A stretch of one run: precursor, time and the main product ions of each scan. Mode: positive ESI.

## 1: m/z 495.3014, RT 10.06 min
98.1055 / 2.2
158.9646 / 2.0
226.9515 / 4.5
283.1812 / 2.4
288.9272 / 2.2
439.7927 / 2.5
492.2967 / 2.1
492.5398 / 2.6
493.5542 / 3.3
495.2984 / 100.0

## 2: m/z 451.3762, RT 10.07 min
301.1481 / 7.3
353.2660 / 6.9
359.2426 / 7.0
389.8583 / 6.9
413.2658 / 21.1
414.2752 / 6.7
419.2484 / 7.6
448.2282 / 7.0
449.3605 / 7.3
451.3759 / 100.0

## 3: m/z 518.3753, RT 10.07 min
171.1375 / 100.0
172.1383 / 13.1
199.1696 / 15.4
227.2007 / 97.1
228.2012 / 14.3
270.3101 / 18.6
305.1311 / 16.5
361.1873 / 20.3
451.3740 / 46.9
452.3836 / 11.0

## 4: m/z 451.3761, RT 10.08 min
271.0654 / 6.0
289.0996 / 6.4
380.3168 / 5.4
385.1996 / 5.8
413.2649 / 7.0
414.2710 / 5.7
433.2805 / 8.0
449.2947 / 7.6
449.3597 / 6.0
451.3725 / 100.0

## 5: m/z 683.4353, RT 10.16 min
215.1805 / 11.3
226.9488 / 14.4
312.2627 / 8.8
436.2389 / 10.9
534.2129 / 9.6
574.4156 / 9.8
623.4098 / 9.2
648.4128 / 9.0
681.4476 / 17.1
683.4312 / 100.0

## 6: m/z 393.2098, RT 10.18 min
158.1501 / 7.0
158.9596 / 5.5
167.0317 / 10.4
265.9681 / 6.1
269.8611 / 6.4
319.2301 / 5.6
351.1183 / 7.0
362.1911 / 8.3
391.1906 / 6.7
393.2081 / 100.0

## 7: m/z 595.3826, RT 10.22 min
98.0603 / 11.5
170.0887 / 10.2
271.8923 / 10.0
311.1251 / 10.0
336.2392 / 11.0
388.8534 / 17.0
423.1376 / 9.6
513.6964 / 9.8
547.2562 / 11.5
595.3795 / 100.0

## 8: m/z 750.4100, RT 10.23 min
226.9486 / 4.1
693.3524 / 4.6
694.3491 / 4.0
709.3782 / 100.0
710.3853 / 43.7
711.3779 / 53.4
712.3810 / 23.1
713.3851 / 3.6
747.8613 / 3.9
750.4025 / 3.6

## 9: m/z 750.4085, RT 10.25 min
226.9504 / 3.2
430.9210 / 3.5
693.3467 / 6.0
695.3444 / 4.5
709.3796 / 100.0
710.3837 / 47.6
711.3792 / 56.0
712.3812 / 22.3
713.3799 / 8.0
750.4055 / 3.1

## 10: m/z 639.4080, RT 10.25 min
184.8916 / 10.5
215.0817 / 9.9
219.1846 / 10.3
255.2376 / 10.1
454.9768 / 9.7
553.2950 / 11.1
637.3860 / 22.3
637.4243 / 16.3
637.4631 / 12.4
639.4067 / 100.0

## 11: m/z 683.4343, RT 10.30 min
60.0091 / 11.5
173.0813 / 9.4
311.2545 / 12.2
415.2277 / 10.2
514.3002 / 9.9
613.3354 / 10.6
681.4019 / 16.6
681.4430 / 20.1
681.4907 / 13.8
683.4298 / 100.0

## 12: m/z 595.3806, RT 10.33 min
226.9496 / 10.4
252.8771 / 13.6
321.8632 / 6.6
325.6951 / 6.9
346.8090 / 6.5
376.8857 / 7.0
482.7659 / 8.1
525.2904 / 7.0
526.2802 / 8.5
595.3813 / 100.0

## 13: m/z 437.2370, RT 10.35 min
184.1046 / 7.4
184.8857 / 8.9
252.8738 / 9.1
267.1376 / 9.1
301.1650 / 8.0
376.3099 / 11.4
416.0103 / 7.6
430.7691 / 10.7
435.2314 / 8.2
437.2383 / 100.0

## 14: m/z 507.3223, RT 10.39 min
137.0964 / 38.4
254.2856 / 64.1
256.3045 / 32.0
282.3148 / 78.8
286.3120 / 42.8
437.2367 / 39.9
463.3789 / 50.2
492.5525 / 47.8
493.5566 / 34.0
507.3233 / 100.0

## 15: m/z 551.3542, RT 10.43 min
157.1085 / 11.6
282.3146 / 14.5
472.3669 / 27.4
481.2641 / 18.3
492.5461 / 44.4
493.5553 / 21.5
509.3186 / 31.0
533.5609 / 13.7
548.4250 / 12.2
551.3544 / 100.0

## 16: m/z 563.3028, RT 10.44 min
226.9510 / 16.3
362.9271 / 12.7
430.9116 / 8.2
435.2483 / 6.6
447.2231 / 5.0
535.3038 / 8.7
536.3071 / 6.7
561.3554 / 5.3
561.4065 / 7.9
563.2996 / 100.0

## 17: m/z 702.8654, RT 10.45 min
129.9834 / 7.7
158.9622 / 10.4
226.9517 / 100.0
362.9261 / 10.6
430.9121 / 18.5
432.9169 / 9.0
498.9030 / 17.2
566.8832 / 14.1
634.8726 / 10.9
635.8704 / 9.0

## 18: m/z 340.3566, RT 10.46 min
135.0002 / 3.6
136.9846 / 4.6
209.1514 / 3.8
217.1036 / 4.9
222.2807 / 4.1
271.1217 / 4.1
292.8926 / 3.9
338.2764 / 4.6
338.3401 / 8.0
340.3554 / 100.0

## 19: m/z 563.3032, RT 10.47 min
158.9635 / 5.2
226.9502 / 20.3
362.9238 / 8.4
430.9120 / 6.9
435.2495 / 8.6
447.2234 / 6.3
535.2795 / 9.9
535.2972 / 8.2
561.3972 / 7.9
563.3007 / 100.0

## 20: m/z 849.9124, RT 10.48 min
106.9568 / 9.8
260.0873 / 9.6
265.9619 / 14.3
447.9130 / 11.8
498.8957 / 11.1
508.5837 / 14.7
510.5585 / 100.0
511.5633 / 59.4
512.5661 / 24.1
787.8604 / 10.9

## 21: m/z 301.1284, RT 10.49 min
173.1185 / 8.9
184.8883 / 7.4
185.8838 / 7.2
191.9953 / 8.8
253.8728 / 8.5
283.1720 / 16.5
299.1146 / 8.0
299.1805 / 9.2
299.3172 / 11.4
301.1249 / 100.0

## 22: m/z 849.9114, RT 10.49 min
158.9668 / 10.2
226.9529 / 13.4
242.9167 / 9.1
400.8806 / 9.1
442.8729 / 13.2
510.5594 / 100.0
511.5588 / 57.9
512.5660 / 15.5
543.3947 / 9.1
847.4929 / 10.9

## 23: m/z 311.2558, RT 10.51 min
109.1020 / 6.3
191.1437 / 7.5
226.9787 / 6.7
237.9323 / 6.0
240.9072 / 7.0
243.0589 / 6.3
309.1316 / 11.2
309.2066 / 8.7
309.2339 / 18.6
311.2547 / 100.0

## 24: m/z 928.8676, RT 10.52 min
163.9110 / 11.3
226.9508 / 15.1
388.8579 / 12.2
508.5747 / 27.6
509.5749 / 12.5
510.5625 / 100.0
511.5630 / 57.2
512.5652 / 19.9
522.5930 / 16.9
860.5502 / 11.9

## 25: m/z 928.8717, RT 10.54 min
158.9670 / 8.1
226.9526 / 10.8
253.8782 / 13.3
320.8671 / 12.0
353.9019 / 8.1
508.5789 / 21.5
509.5812 / 13.1
510.5591 / 100.0
511.5577 / 47.5
512.5666 / 29.3

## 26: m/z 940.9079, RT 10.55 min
197.9683 / 5.3
226.9490 / 19.4
430.9108 / 10.8
511.5665 / 5.4
521.4423 / 5.2
522.5959 / 100.0
523.5975 / 29.7
524.6012 / 12.0
788.7250 / 5.0
937.6338 / 6.8

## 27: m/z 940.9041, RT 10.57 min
158.9645 / 8.5
226.9493 / 31.3
362.9237 / 6.9
498.9060 / 7.6
520.5784 / 7.8
521.5742 / 8.4
522.5962 / 100.0
523.5986 / 37.8
524.6031 / 11.9
735.8974 / 6.1

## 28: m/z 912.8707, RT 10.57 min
158.9645 / 8.7
226.9571 / 12.8
267.9679 / 6.9
362.9264 / 6.9
493.5525 / 6.6
494.5644 / 100.0
495.5680 / 46.0
550.9301 / 8.7
575.1319 / 6.6
582.7941 / 11.0

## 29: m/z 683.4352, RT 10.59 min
158.9604 / 12.6
503.2425 / 11.3
549.3073 / 14.9
550.2872 / 14.6
575.2654 / 9.9
593.2734 / 44.3
594.2812 / 11.2
613.3248 / 11.3
681.3267 / 50.8
683.4323 / 100.0

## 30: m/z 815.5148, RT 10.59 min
133.0896 / 12.7
213.1650 / 14.2
226.9478 / 17.3
245.1543 / 10.9
294.8946 / 14.4
321.8629 / 11.7
375.2374 / 12.9
813.4881 / 10.9
813.5393 / 11.7
815.5048 / 100.0

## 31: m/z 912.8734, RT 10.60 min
158.9636 / 18.9
226.9485 / 35.5
277.1148 / 7.7
301.8943 / 8.3
441.2989 / 11.2
442.3000 / 8.0
494.5621 / 100.0
495.5705 / 44.2
496.5650 / 10.5
910.6641 / 8.0

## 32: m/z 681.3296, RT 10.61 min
158.9597 / 15.6
226.9516 / 24.4
503.2416 / 21.4
504.2418 / 18.0
549.2836 / 38.4
593.2735 / 69.9
594.2742 / 19.4
595.2852 / 21.4
677.4825 / 20.4
681.3278 / 100.0

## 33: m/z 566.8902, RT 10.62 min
158.9619 / 24.8
226.9494 / 100.0
231.2020 / 11.0
293.2023 / 10.6
294.9389 / 22.3
362.9243 / 36.2
419.3791 / 12.6
430.9151 / 25.0
476.3726 / 9.9
565.3358 / 13.0

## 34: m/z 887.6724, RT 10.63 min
226.9508 / 31.2
362.9241 / 10.8
430.9161 / 9.8
441.2967 / 100.0
442.2954 / 34.3
443.2997 / 13.4
465.3903 / 19.3
469.3665 / 26.1
470.3688 / 12.8
609.2682 / 12.4

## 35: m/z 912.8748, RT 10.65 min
158.9653 / 5.1
403.2705 / 5.5
419.1064 / 5.1
430.9005 / 7.0
438.1586 / 5.6
492.5526 / 9.6
494.5649 / 100.0
495.5688 / 33.0
496.5674 / 13.7
866.5644 / 5.0

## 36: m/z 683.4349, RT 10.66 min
200.9437 / 8.4
226.9558 / 14.3
430.9103 / 8.5
503.2443 / 11.1
593.2715 / 29.9
594.2789 / 23.8
614.3375 / 8.1
681.3242 / 21.8
681.4821 / 10.0
683.4353 / 100.0

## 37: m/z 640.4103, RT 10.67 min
226.9484 / 23.0
242.9316 / 16.8
261.1336 / 17.8
265.9673 / 29.5
271.0788 / 14.9
473.1245 / 16.2
508.5349 / 15.2
569.3151 / 21.7
637.3929 / 21.4
640.4067 / 100.0

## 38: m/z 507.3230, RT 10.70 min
226.9517 / 22.9
254.2832 / 75.0
268.2909 / 25.0
282.3130 / 53.7
286.3074 / 24.3
441.3022 / 45.4
442.3019 / 33.7
492.5526 / 48.4
493.5465 / 26.6
507.3268 / 100.0

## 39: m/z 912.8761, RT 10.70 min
226.9498 / 18.9
265.9669 / 6.0
306.9091 / 6.3
325.0696 / 6.9
492.5677 / 7.1
494.5635 / 100.0
495.5657 / 39.5
496.5746 / 10.5
566.8915 / 10.6
685.4591 / 6.3

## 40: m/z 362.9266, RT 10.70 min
90.9757 / 6.1
137.1151 / 6.4
149.0275 / 8.8
158.9622 / 47.3
226.9514 / 100.0
293.2026 / 10.7
296.8673 / 6.7
297.0628 / 6.1
361.1347 / 16.3
361.1472 / 9.5

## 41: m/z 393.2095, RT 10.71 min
130.0038 / 6.3
158.9632 / 15.2
226.9434 / 6.7
256.9706 / 4.8
351.1114 / 4.6
390.2244 / 5.8
391.1662 / 6.5
391.1990 / 7.3
393.2077 / 100.0

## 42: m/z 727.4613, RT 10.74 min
226.9505 / 28.8
252.8711 / 9.6
265.9616 / 9.1
312.2477 / 8.4
320.8594 / 12.6
419.9465 / 7.5
485.3201 / 7.4
685.4398 / 12.4
725.4448 / 11.6
727.4570 / 100.0

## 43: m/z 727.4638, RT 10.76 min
165.0879 / 9.0
175.9739 / 10.2
226.9480 / 14.3
252.8723 / 13.6
312.2572 / 16.6
374.8839 / 10.2
385.2239 / 9.2
388.8497 / 11.4
441.3025 / 17.1
727.4625 / 100.0

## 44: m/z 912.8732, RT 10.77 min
147.9701 / 6.0
226.9485 / 12.2
294.9467 / 5.7
441.2953 / 6.7
442.3264 / 5.6
494.5636 / 100.0
495.5693 / 49.4
496.5709 / 10.4
868.7750 / 6.0
909.6541 / 7.2

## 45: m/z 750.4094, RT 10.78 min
693.3430 / 3.9
709.3787 / 100.0
710.3816 / 38.9
711.3771 / 56.2
712.3821 / 17.9
713.3837 / 3.6
746.8417 / 3.8
750.4067 / 4.1

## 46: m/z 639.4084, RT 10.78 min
158.9619 / 6.6
226.9480 / 8.3
311.1492 / 6.4
401.9401 / 7.3
437.1337 / 6.6
569.3123 / 15.1
599.3083 / 8.9
636.8900 / 6.5
637.4558 / 7.0
639.4034 / 100.0

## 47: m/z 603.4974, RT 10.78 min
148.1200 / 5.0
226.9519 / 7.3
265.9590 / 8.0
473.0073 / 5.0
529.4573 / 17.1
530.4672 / 16.5
599.4335 / 5.7
600.4400 / 24.6
601.4559 / 8.5
603.4960 / 100.0

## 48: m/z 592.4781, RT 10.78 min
171.1368 / 93.7
199.1678 / 29.5
227.2008 / 36.2
252.8747 / 29.5
255.2288 / 100.0
525.2779 / 57.5
589.4544 / 29.9
589.5456 / 30.7
590.4290 / 26.0
592.4803 / 54.3

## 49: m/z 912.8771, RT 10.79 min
226.9491 / 11.6
265.9601 / 10.6
343.2196 / 6.7
430.9124 / 14.8
455.1888 / 6.9
494.5646 / 100.0
495.5666 / 56.0
496.5852 / 8.8
510.5688 / 6.7
522.5983 / 7.2

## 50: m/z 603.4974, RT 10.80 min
173.0760 / 2.1
226.9489 / 2.0
265.9606 / 1.5
368.6589 / 1.3
469.9312 / 1.4
529.4610 / 9.7
530.4595 / 2.7
531.4597 / 1.7
600.4296 / 2.5
603.4950 / 100.0

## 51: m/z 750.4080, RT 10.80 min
158.9599 / 4.8
693.3489 / 6.8
709.3793 / 100.0
710.3822 / 64.9
711.3795 / 62.0
712.3804 / 21.3
713.3854 / 4.1
746.8428 / 8.0
747.8284 / 4.8
750.4166 / 3.8

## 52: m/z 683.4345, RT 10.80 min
158.9596 / 10.0
187.9023 / 6.3
241.1017 / 6.3
407.3611 / 8.0
416.9533 / 6.1
447.9610 / 6.7
613.3459 / 10.3
680.4896 / 7.3
681.4349 / 13.9
683.4314 / 100.0

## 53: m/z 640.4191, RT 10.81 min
136.1170 / 27.4
158.9621 / 32.1
265.9670 / 34.2
285.1205 / 19.2
320.2444 / 20.5
553.2948 / 21.4
593.6263 / 25.2
637.3094 / 22.2
638.4178 / 22.2
640.4108 / 100.0

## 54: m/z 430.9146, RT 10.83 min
149.0236 / 12.5
158.9639 / 25.9
224.7864 / 8.8
226.9522 / 100.0
227.9547 / 11.4
294.9470 / 8.1
320.8631 / 9.9
347.1623 / 8.6
415.2495 / 11.4
429.3157 / 19.0

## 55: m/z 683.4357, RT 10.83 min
158.9661 / 10.9
199.0891 / 7.1
243.1183 / 6.2
255.1046 / 7.2
362.9271 / 11.5
413.0538 / 6.0
614.3860 / 6.2
680.4697 / 6.3
681.4194 / 8.1
683.4340 / 100.0

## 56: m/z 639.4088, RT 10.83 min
211.1481 / 7.0
216.9337 / 7.0
226.9460 / 13.3
283.2735 / 7.3
362.9385 / 7.3
537.2600 / 8.3
569.3092 / 14.1
636.3644 / 6.8
637.3636 / 7.8
639.4087 / 100.0

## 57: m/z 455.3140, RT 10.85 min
174.0100 / 4.2
184.8920 / 4.7
226.2517 / 6.5
230.2563 / 4.5
254.2849 / 4.5
366.1307 / 4.7
453.2127 / 6.0
453.2575 / 5.3
453.2941 / 9.4
455.3121 / 100.0

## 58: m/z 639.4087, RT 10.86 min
197.9675 / 6.2
226.9496 / 27.0
299.1009 / 6.2
376.8716 / 6.6
554.4179 / 6.3
569.3152 / 15.0
576.4138 / 6.5
637.3416 / 6.6
637.3977 / 9.1
639.4095 / 100.0

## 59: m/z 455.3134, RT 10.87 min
226.2580 / 3.2
254.2926 / 4.0
315.1560 / 2.2
338.3773 / 2.2
413.2918 / 3.6
436.5018 / 3.0
452.3105 / 2.6
453.2184 / 2.5
453.7944 / 3.1
455.3118 / 100.0

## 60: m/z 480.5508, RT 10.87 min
270.3028 / 5.3
277.0955 / 5.0
337.1520 / 5.3
372.1794 / 5.6
433.3247 / 5.5
441.2977 / 33.9
442.3006 / 21.5
464.5274 / 5.3
477.2636 / 5.1
480.5497 / 100.0

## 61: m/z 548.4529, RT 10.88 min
171.1372 / 54.7
172.1401 / 12.5
199.1672 / 18.8
227.1974 / 21.6
255.2308 / 100.0
256.2332 / 21.6
492.5480 / 26.0
503.2385 / 15.6
545.4512 / 23.4
548.4483 / 16.8

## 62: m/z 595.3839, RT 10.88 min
133.1036 / 8.9
184.8896 / 11.8
226.9497 / 12.6
362.9292 / 11.3
390.8771 / 9.2
425.1704 / 10.0
509.2769 / 9.1
525.2896 / 14.6
593.3817 / 10.0
595.3792 / 100.0

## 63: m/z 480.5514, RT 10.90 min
209.0446 / 6.4
217.1444 / 6.6
298.3537 / 7.2
364.3534 / 7.9
441.2992 / 26.2
442.3029 / 11.7
459.0485 / 7.7
477.3174 / 7.3
477.4082 / 6.4
480.5471 / 100.0

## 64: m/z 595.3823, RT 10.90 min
183.0963 / 8.8
202.0850 / 8.1
226.9476 / 20.4
294.9531 / 8.3
525.2870 / 13.9
560.1531 / 9.5
592.3795 / 9.3
593.3621 / 10.4
593.4508 / 12.2
595.3828 / 100.0

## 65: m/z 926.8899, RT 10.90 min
158.9697 / 4.2
226.9474 / 10.2
494.5632 / 100.0
495.5652 / 31.7
496.5402 / 4.0
496.5708 / 9.9
506.5663 / 4.6
510.5629 / 30.8
511.5608 / 10.3
512.5695 / 5.1

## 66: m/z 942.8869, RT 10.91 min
158.9651 / 15.7
226.9507 / 21.5
494.5623 / 13.0
508.5773 / 13.5
509.5853 / 10.6
510.5589 / 100.0
511.5604 / 69.1
512.5717 / 12.8
522.5963 / 40.5
523.5983 / 14.3

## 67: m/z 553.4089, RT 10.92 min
205.1551 / 13.6
283.3220 / 12.3
349.2525 / 12.9
459.3812 / 12.3
492.5480 / 26.0
493.5540 / 20.4
550.6281 / 13.7
551.3521 / 100.0
551.6243 / 12.6
553.4045 / 99.9

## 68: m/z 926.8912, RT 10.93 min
226.9505 / 11.4
362.9290 / 4.7
430.9149 / 4.2
494.5641 / 100.0
495.5662 / 34.5
496.5704 / 5.0
508.5769 / 5.8
510.5629 / 28.6
511.5598 / 8.7
859.5347 / 4.1

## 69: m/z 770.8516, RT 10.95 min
226.9500 / 100.0
265.9581 / 22.3
362.9261 / 46.4
430.9133 / 23.4
494.5697 / 18.4
498.8973 / 38.0
566.8841 / 36.6
634.8689 / 41.6
634.8808 / 14.6
703.8669 / 14.6

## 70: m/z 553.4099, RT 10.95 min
268.3034 / 17.3
336.2375 / 13.4
460.3621 / 11.2
472.3717 / 15.3
492.5496 / 46.7
493.5486 / 14.2
550.6259 / 21.2
551.3531 / 91.5
551.4272 / 11.0
553.4061 / 100.0

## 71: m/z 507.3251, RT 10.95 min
240.2672 / 28.0
254.2840 / 69.6
258.2740 / 47.9
282.3125 / 85.4
286.3115 / 35.4
437.2408 / 30.7
441.2924 / 29.2
492.5487 / 53.9
505.4211 / 55.4
507.3236 / 100.0

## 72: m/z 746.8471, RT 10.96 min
158.9605 / 9.4
189.0898 / 9.8
226.9504 / 8.5
249.1561 / 6.2
693.3341 / 7.2
709.3771 / 100.0
710.3789 / 27.9
711.3712 / 14.9
744.8261 / 13.7
746.8456 / 29.5

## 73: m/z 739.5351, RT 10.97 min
169.0450 / 3.4
197.0778 / 9.4
226.9505 / 4.7
285.1279 / 4.1
357.1492 / 4.7
369.2223 / 3.4
425.2807 / 6.6
497.3042 / 13.0
539.3529 / 5.0
739.5320 / 100.0

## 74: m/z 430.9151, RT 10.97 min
127.1510 / 11.1
141.1680 / 9.6
158.9627 / 37.4
226.9510 / 100.0
227.9561 / 11.4
362.9291 / 10.2
415.2526 / 15.0
429.1776 / 12.1
429.2726 / 14.7
429.3187 / 25.5

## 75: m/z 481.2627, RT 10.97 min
226.9403 / 9.1
256.2529 / 9.5
398.0116 / 8.1
411.7312 / 8.5
414.2389 / 7.7
433.3388 / 8.6
441.2975 / 51.2
442.3046 / 17.4
464.5272 / 8.1
481.2636 / 100.0

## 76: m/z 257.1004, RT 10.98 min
113.0558 / 8.3
143.0936 / 7.8
146.0947 / 6.2
180.1325 / 6.1
189.0088 / 7.0
189.0964 / 6.2
239.1450 / 5.3
255.0627 / 6.7
257.0983 / 100.0

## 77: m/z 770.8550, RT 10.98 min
226.9506 / 100.0
362.9250 / 25.3
430.9150 / 20.1
469.9250 / 13.2
498.8937 / 19.6
566.8910 / 16.6
609.4019 / 11.6
634.8754 / 20.7
701.4026 / 12.3
702.8747 / 12.1

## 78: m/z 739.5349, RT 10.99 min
197.0802 / 14.1
285.1313 / 8.0
353.2301 / 11.1
357.1516 / 14.5
358.1577 / 7.7
425.2883 / 13.9
497.3088 / 25.1
511.3217 / 11.8
525.3378 / 9.0
739.5327 / 100.0

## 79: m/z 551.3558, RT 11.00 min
178.1219 / 7.7
213.1573 / 7.6
244.2090 / 7.4
296.3413 / 7.9
464.3228 / 8.3
481.2691 / 10.6
492.5505 / 25.0
493.5586 / 16.2
549.4386 / 12.2
551.3549 / 100.0

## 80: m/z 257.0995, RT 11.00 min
46.9817 / 14.1
134.0863 / 10.0
174.1152 / 9.3
211.1310 / 13.2
255.2511 / 8.2
257.0993 / 100.0

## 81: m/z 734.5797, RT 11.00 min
226.9509 / 60.0
285.1334 / 63.5
337.2297 / 47.4
341.1887 / 33.5
353.2311 / 32.2
357.1578 / 100.0
430.9174 / 44.8
497.3087 / 82.6
511.3205 / 32.6
567.3906 / 35.2

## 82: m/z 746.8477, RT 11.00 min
226.9475 / 27.2
362.9266 / 15.0
683.4470 / 9.8
693.3436 / 11.2
709.3843 / 100.0
710.3843 / 47.2
711.3813 / 12.5
743.4248 / 10.1
744.8140 / 11.5
746.8464 / 40.0

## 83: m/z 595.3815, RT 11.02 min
226.9500 / 10.9
320.8583 / 10.9
362.9284 / 10.1
388.8542 / 10.1
466.4008 / 8.1
491.3284 / 8.3
525.2838 / 12.3
526.2822 / 10.3
592.3325 / 8.1
595.3809 / 100.0

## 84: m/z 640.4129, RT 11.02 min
184.1000 / 25.2
243.1123 / 24.3
283.2652 / 23.9
389.8557 / 23.4
470.7650 / 23.4
515.1508 / 22.6
571.3270 / 23.9
607.4012 / 24.8
637.4520 / 24.3
640.4102 / 100.0

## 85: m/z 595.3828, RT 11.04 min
184.8853 / 14.6
215.1082 / 8.1
226.9502 / 14.9
254.2404 / 9.7
268.2892 / 9.7
294.9392 / 7.5
320.8624 / 8.5
362.9271 / 20.3
525.2860 / 18.6
595.3791 / 100.0

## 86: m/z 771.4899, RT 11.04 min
158.9660 / 15.2
226.9493 / 63.2
362.9247 / 29.9
430.9154 / 23.5
498.9043 / 16.6
499.8959 / 10.5
566.8862 / 16.0
634.8840 / 15.4
767.5541 / 10.6
771.4906 / 100.0

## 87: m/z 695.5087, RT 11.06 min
197.0789 / 17.1
226.9471 / 23.8
309.1941 / 12.5
313.1249 / 44.0
314.1312 / 20.9
337.2289 / 12.0
369.1813 / 14.0
453.2892 / 30.0
693.4761 / 28.9
695.5063 / 100.0

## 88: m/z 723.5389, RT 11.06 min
226.9487 / 12.0
303.1204 / 5.1
366.9150 / 5.4
381.0981 / 4.8
483.3617 / 4.9
685.4368 / 13.3
719.8119 / 6.3
720.4742 / 4.8
721.5090 / 11.3
723.5370 / 100.0

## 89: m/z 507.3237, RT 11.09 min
240.2706 / 32.9
254.2834 / 87.3
255.2891 / 17.7
258.2779 / 30.7
270.3174 / 20.8
282.3126 / 100.0
286.3102 / 38.9
437.2232 / 21.4
492.5479 / 34.8
505.3272 / 19.1

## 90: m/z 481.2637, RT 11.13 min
189.0171 / 6.1
306.8950 / 5.8
441.2963 / 18.3
441.3268 / 12.0
442.3086 / 7.3
442.3372 / 9.8
474.8057 / 7.5
478.4259 / 10.7
479.1829 / 6.4
481.2603 / 100.0

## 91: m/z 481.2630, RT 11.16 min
149.0177 / 7.1
167.0858 / 7.0
230.2528 / 8.0
266.7415 / 7.3
412.1880 / 7.7
441.2982 / 43.4
443.2978 / 7.6
467.3544 / 7.3
478.2810 / 6.8
481.2607 / 100.0

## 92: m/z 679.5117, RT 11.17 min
201.9607 / 19.5
295.1893 / 17.5
380.3446 / 17.5
550.4080 / 19.2
613.3452 / 22.3
676.3752 / 27.4
676.4285 / 19.5
677.4272 / 22.6
677.4670 / 35.6
679.5071 / 100.0

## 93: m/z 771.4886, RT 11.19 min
122.0970 / 18.1
226.9491 / 67.2
430.9135 / 29.0
494.5697 / 8.5
498.8978 / 27.0
566.8907 / 17.8
634.8766 / 14.4
702.8656 / 13.0
769.4917 / 8.9
771.4857 / 100.0

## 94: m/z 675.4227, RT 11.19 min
226.9513 / 19.8
265.9666 / 13.6
270.9768 / 16.5
333.9479 / 18.1
401.9419 / 12.5
469.9229 / 16.1
472.9046 / 12.8
672.5312 / 19.7
673.4761 / 13.8
675.4261 / 100.0

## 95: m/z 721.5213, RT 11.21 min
156.9836 / 6.0
158.9658 / 12.0
219.0434 / 7.2
226.9510 / 29.4
227.2038 / 6.2
451.2491 / 6.2
535.2700 / 6.1
718.8085 / 21.2
719.8173 / 16.9
721.5223 / 100.0

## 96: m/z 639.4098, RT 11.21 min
143.0748 / 7.0
226.9536 / 11.1
265.9540 / 9.0
299.0971 / 7.3
413.2759 / 7.8
569.3140 / 15.8
635.4905 / 11.0
636.4907 / 11.9
637.3881 / 9.4
639.4070 / 100.0

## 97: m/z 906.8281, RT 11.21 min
173.0214 / 12.1
226.9504 / 100.0
362.9249 / 56.7
494.5604 / 19.7
498.9006 / 13.8
566.8854 / 16.1
634.8765 / 36.9
702.8599 / 17.8
903.5582 / 28.5
904.5601 / 18.9

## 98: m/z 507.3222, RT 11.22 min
240.2691 / 44.7
254.2841 / 62.0
255.2930 / 19.6
258.2779 / 20.3
282.3130 / 62.9
286.3106 / 19.6
437.2401 / 25.6
492.5509 / 55.1
493.5565 / 27.4
507.3229 / 100.0

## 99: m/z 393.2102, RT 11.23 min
158.9629 / 11.4
175.1510 / 4.1
195.1220 / 4.7
255.1519 / 3.3
265.9619 / 3.4
391.1851 / 4.6
391.2943 / 4.1
393.2088 / 100.0

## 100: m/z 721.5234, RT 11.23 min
149.1270 / 4.5
158.9629 / 5.3
226.9504 / 5.8
430.9174 / 3.7
437.2173 / 4.1
447.9041 / 6.2
657.5331 / 4.8
718.8143 / 11.9
719.8207 / 7.8
721.5200 / 100.0

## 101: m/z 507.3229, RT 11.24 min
254.2826 / 29.3
258.2782 / 18.7
270.3149 / 15.4
282.3151 / 28.4
284.2966 / 17.4
437.2274 / 13.0
441.2974 / 14.3
469.3237 / 13.7
492.5485 / 25.7
507.3260 / 100.0

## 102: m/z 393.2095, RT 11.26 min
158.9619 / 11.2
226.9518 / 5.4
257.0727 / 3.6
350.0717 / 4.7
372.2180 / 3.4
390.1733 / 4.0
390.2614 / 4.0
391.2047 / 3.7
391.2867 / 3.3
393.2087 / 100.0

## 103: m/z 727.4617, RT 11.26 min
87.9133 / 7.7
209.1456 / 7.2
226.9528 / 14.4
362.9192 / 7.7
498.8915 / 7.7
507.3288 / 8.0
592.8224 / 11.7
685.4327 / 11.9
725.4600 / 13.8
727.4578 / 100.0

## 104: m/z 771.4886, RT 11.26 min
158.9631 / 29.3
211.0722 / 10.8
226.9511 / 100.0
362.9216 / 21.1
430.9129 / 38.1
498.8951 / 24.4
566.8801 / 16.3
768.5641 / 12.8
769.5651 / 11.5
771.4862 / 82.0

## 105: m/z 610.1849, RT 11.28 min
149.0434 / 22.2
221.0842 / 36.2
266.9964 / 32.3
281.0539 / 22.9
282.3097 / 41.9
336.9261 / 20.9
355.0675 / 100.0
356.0703 / 40.1
608.6771 / 29.8
610.1834 / 48.3

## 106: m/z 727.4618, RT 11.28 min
158.9707 / 5.1
226.9517 / 12.8
252.8772 / 8.5
312.1515 / 5.3
420.8241 / 5.2
657.3730 / 5.5
685.4412 / 6.7
686.4374 / 6.8
725.4650 / 7.3
727.4591 / 100.0

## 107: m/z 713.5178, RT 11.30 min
158.9637 / 7.2
226.9521 / 8.2
227.1982 / 7.2
404.8918 / 7.0
407.1215 / 7.0
442.8716 / 6.8
707.8070 / 8.7
710.4900 / 8.2
711.4336 / 11.6
713.5173 / 100.0

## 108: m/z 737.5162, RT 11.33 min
151.0780 / 9.2
226.9518 / 18.6
268.0012 / 8.5
362.9289 / 16.0
480.5155 / 11.1
498.9105 / 9.9
581.3981 / 18.6
638.4294 / 11.4
734.5933 / 8.5
737.5140 / 100.0

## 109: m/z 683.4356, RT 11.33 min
158.9623 / 5.3
184.8919 / 5.2
218.9198 / 5.1
226.9459 / 7.9
256.9548 / 5.1
639.2242 / 5.7
666.5007 / 5.6
679.6618 / 5.5
681.4105 / 6.3
683.4337 / 100.0

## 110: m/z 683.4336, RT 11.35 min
282.8302 / 9.1
285.0772 / 8.8
350.2133 / 9.0
355.0645 / 9.1
429.0803 / 11.4
479.2750 / 9.1
594.9276 / 9.5
613.3302 / 21.2
681.4001 / 9.5
683.4347 / 100.0

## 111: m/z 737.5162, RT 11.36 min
217.1073 / 17.6
226.9504 / 25.7
265.9569 / 24.2
430.9175 / 28.8
469.9369 / 18.5
497.3047 / 19.8
498.9035 / 16.9
693.4555 / 14.8
734.4584 / 15.0
737.5137 / 100.0

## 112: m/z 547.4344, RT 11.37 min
140.0440 / 11.7
282.2484 / 10.9
285.0708 / 10.9
465.2511 / 13.4
481.2570 / 14.8
492.5477 / 22.3
503.4992 / 14.0
545.4055 / 15.0
545.4442 / 19.6
547.4357 / 100.0

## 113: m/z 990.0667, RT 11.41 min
226.9491 / 38.1
294.9377 / 11.1
362.9252 / 11.7
480.5044 / 9.2
494.5690 / 11.0
508.5429 / 14.5
510.5583 / 100.0
511.5647 / 75.7
512.5681 / 9.5
987.6962 / 9.2

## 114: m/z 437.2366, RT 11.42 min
127.1468 / 6.4
149.0204 / 5.3
184.8854 / 10.8
188.9874 / 5.7
214.2132 / 9.3
320.8616 / 5.3
338.6929 / 5.2
373.1021 / 5.2
434.2847 / 6.3
437.2368 / 100.0

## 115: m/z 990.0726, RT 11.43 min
226.9503 / 30.7
430.9163 / 21.2
452.5130 / 11.4
455.3217 / 11.4
508.5437 / 15.4
508.5752 / 9.8
510.5610 / 100.0
511.5686 / 39.7
512.5599 / 13.6
513.5706 / 11.4

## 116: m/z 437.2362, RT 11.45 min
158.9622 / 7.1
174.9666 / 5.7
175.0324 / 5.3
184.8898 / 6.5
203.1390 / 6.3
218.9224 / 5.2
356.1487 / 5.3
367.0710 / 5.7
435.3299 / 5.8
437.2342 / 100.0

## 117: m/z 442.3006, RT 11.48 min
109.0769 / 26.9
117.0542 / 26.3
173.1363 / 24.6
217.0990 / 25.1
286.3079 / 27.4
294.8231 / 25.7
395.3331 / 24.6
439.4992 / 54.9
440.2458 / 26.3
442.2991 / 100.0

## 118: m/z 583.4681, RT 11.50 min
166.1378 / 8.6
254.2909 / 11.1
284.2910 / 10.7
327.2247 / 30.3
328.2288 / 20.3
448.9178 / 8.6
536.5679 / 30.2
580.6396 / 8.3
581.4344 / 100.0
583.4642 / 19.3

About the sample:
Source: Cyanobacteria
Mass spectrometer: maXis
Preparation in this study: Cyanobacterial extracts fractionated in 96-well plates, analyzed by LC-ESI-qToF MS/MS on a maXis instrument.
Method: LC-ESI-qToF MS/MS, maXis
Data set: Cyanobacteria
